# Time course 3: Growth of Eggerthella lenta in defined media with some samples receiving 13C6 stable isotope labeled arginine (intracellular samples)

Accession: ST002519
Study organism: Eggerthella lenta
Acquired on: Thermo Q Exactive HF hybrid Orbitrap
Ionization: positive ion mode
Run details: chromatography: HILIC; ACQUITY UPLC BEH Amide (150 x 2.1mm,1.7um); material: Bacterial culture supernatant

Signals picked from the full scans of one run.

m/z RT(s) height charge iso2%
123.9645 490 3.2e4 - -
142.9622 491 2.8e4 - -
196.1519 492 6.3e4 - -
154.0445 492 3.2e4 - -
606.8727 492 3.0e4 - -
188.1290 492 2.8e4 - -
121.0843 492 2.7e4 - -
214.1481 492 3.1e5 - -
159.0265 492 4.7e4 - -
213.9737 493 4.4e4 - -
70.0652 493 2.2e5 - -
172.9566 493 4.3e4 - -
215.0350 493 4.1e4 - -
196.9436 493 2.8e4 - -
214.1122 494 2.1e5 - -
213.8665 494 3.3e4 - -
214.3115 494 3.3e4 - -
355.8772 494 3.0e4 - -
161.0264 494 2.9e4 - -
158.1652 494 2.6e4 - -
88.0758 495 2.0e5 - -
100.1121 495 1.4e5 - -
214.0637 495 1.4e5 - -
213.2073 495 1.0e5 - -
214.9775 495 9.4e4 - -
196.1560 495 9.0e4 - -
138.9955 495 6.8e4 - -
231.1300 495 5.8e4 - -
314.8503 495 5.0e4 - -
218.2120 495 3.5e4 - -
118.0700 495 3.0e4 - -
111.0918 495 2.2e5 - -
105.0448 495 1.8e5 - -
494.8123 495 1.1e5 - -
218.1533 495 5.4e4 - -
227.2196 495 3.5e4 - -
209.0923 495 3.3e4 - -
146.0272 495 2.9e4 - -
185.1655 495 2.8e4 - -
287.8890 496 7.0e4 - -
213.9681 496 4.7e4 - -
241.2283 496 3.1e4 - -
368.8853 496 3.0e4 - -
98.9614 496 2.8e4 - -
536.1664 496 2.6e4 - -
156.1498 496 2.6e4 - -
158.0194 497 5.3e4 - -
141.9835 497 3.4e4 - -
220.1704 497 4.9e4 - -
214.1366 497 4.7e4 - -
121.0875 497 3.2e4 - -
183.1498 497 3.0e4 - -
157.1701 498 4.3e4 - -
106.0494 498 3.1e4 - -
131.9299 498 3.0e4 - -
214.1306 498 9.9e4 - -
140.1072 498 2.9e4 - -
242.8740 498 2.7e4 - -
198.1346 498 2.6e4 - -
119.0692 499 3.0e5 - -
214.1154 499 1.8e5 - -
92.0370 499 1.5e5 - -
196.1788 499 1.4e5 - -
215.1047 500 9.9e4 - -
78.0422 500 6.0e4 - -
196.1182 500 5.9e4 - -
91.0543 500 5.6e4 - -
277.9104 500 4.2e4 - -
121.0397 500 2.8e4 - -
103.0543 500 2.7e4 - -
214.1499 500 2.4e5 1 -
119.0856 500 6.3e4 - -
72.9372 501 3.2e4 - -
214.1462 502 3.1e5 1 -
198.1769 502 2.3e5 - -
196.1798 502 1.7e5 - -
231.1299 502 5.4e4 - -
203.1255 502 3.9e4 - -
74.0924 502 3.7e4 - -
112.1121 502 2.6e4 - -
95.0492 502 2.7e5 - -
198.1814 502 1.6e5 - -
128.1183 502 1.4e5 - -
216.0807 502 1.1e5 1 -
197.1679 502 9.4e4 - -
196.1526 502 8.4e4 - -
196.1838 502 6.5e4 - -
228.2322 502 4.1e4 - -
118.0701 502 3.7e4 - -
250.1776 502 2.9e4 - -
174.1129 502 2.6e4 - -
60.0446 503 3.0e5 - -
102.1278 503 1.9e5 - -
73.0761 503 1.1e5 - -
208.1807 503 5.0e4 - -
343.2122 503 4.8e4 - -
241.2283 504 2.9e4 - -
160.0311 504 3.7e4 - -
158.0348 505 4.9e4 - -
159.0267 505 4.4e4 - -
181.1388 505 3.5e4 - -
536.1663 505 3.4e4 - -
153.1024 505 2.8e4 - -
196.1803 506 1.6e5 - -
198.1959 506 6.5e4 - -
89.1073 506 2.9e4 - -
114.0914 507 3.3e5 - -
95.0492 507 2.9e5 - -
70.0652 507 2.1e5 - -
92.0370 507 2.0e5 - -
223.9880 507 1.0e5 - -
196.1529 507 6.5e4 - -
183.9889 507 4.5e4 - -
184.1814 507 4.3e4 - -
141.9835 507 3.6e4 - -
154.1340 507 3.3e4 - -
208.1698 507 3.0e4 - -
130.0864 508 1.8e5 - -
101.1074 508 1.3e5 - -
73.0889 509 3.7e4 - -
213.2071 510 9.1e4 - -
198.1959 510 5.5e4 - -
195.1228 510 5.4e4 - -
157.0195 510 2.8e4 - -
95.0492 511 2.3e5 - -
196.1836 511 5.7e4 - -
198.1236 511 3.4e4 - -
198.2367 511 2.7e4 - -
78.0422 511 4.7e4 - -
227.2196 511 4.5e4 - -
135.1017 512 3.3e4 - -
196.1496 512 5.7e4 - -
216.0733 512 5.1e4 - -
70.0652 513 2.2e5 - -
198.1813 513 1.9e5 - -
105.0448 513 1.8e5 - -
150.0584 513 1.4e5 - -
74.1007 513 5.8e4 - -
102.1278 514 1.6e5 - -
216.0808 514 1.3e5 - -
125.1074 514 1.1e5 - -
78.0421 514 5.3e4 - -
606.3710 514 4.8e4 - -
274.2743 514 4.2e4 - -
112.1121 514 3.1e4 - -
72.9371 514 2.5e4 - -
198.1769 514 2.6e5 - -
111.0918 514 1.9e5 - -
196.1208 514 6.6e4 - -
188.1289 514 2.9e4 - -
156.1497 514 2.7e4 - -
389.9738 515 5.6e4 - -
239.1494 515 3.9e4 - -
236.9063 515 3.0e4 - -
367.9914 516 9.1e4 - -
159.0266 516 5.1e4 - -
200.1848 516 3.3e4 - -
453.7859 516 2.8e4 - -
158.1653 516 2.6e4 - -
70.0652 516 2.0e5 - -
231.1108 516 1.5e5 - -
494.8123 516 1.4e5 - -
215.0773 516 4.9e4 - -
80.0495 516 3.4e4 - -
206.0668 516 3.4e4 - -
140.1265 516 3.1e4 - -
116.1434 516 3.0e4 - -
196.1560 517 8.3e4 - -
106.0499 517 7.3e4 - -
228.2324 517 3.5e4 - -
74.0853 517 3.1e4 - -
196.1592 518 1.9e5 - -
209.0922 518 3.9e4 - -
201.9763 518 3.5e4 - -
154.1227 518 2.8e4 - -
214.0438 518 6.0e4 - -
214.2116 518 5.1e4 - -
250.1777 518 3.1e4 - -
95.0492 519 2.8e5 - -
102.1278 519 2.0e5 - -
215.1568 520 2.8e4 - -
196.2197 520 6.3e4 - -
78.0422 520 5.9e4 - -
492.8171 520 4.0e4 - -
225.2045 520 3.7e4 - -
238.9075 520 3.1e4 - -
125.0059 520 2.6e4 - -
562.8462 521 2.6e4 - -
88.0757 522 2.4e5 - -
214.0374 522 1.2e5 - -
628.3840 522 5.2e4 - -
106.0497 522 4.9e4 - -
277.9104 522 3.0e4 - -
198.1958 522 5.4e4 - -
195.1230 522 4.6e4 - -
60.0570 522 4.1e4 - -
218.0843 522 3.8e4 - -
70.0652 523 1.9e5 - -
200.1640 523 3.5e4 - -
156.1020 523 3.1e4 - -
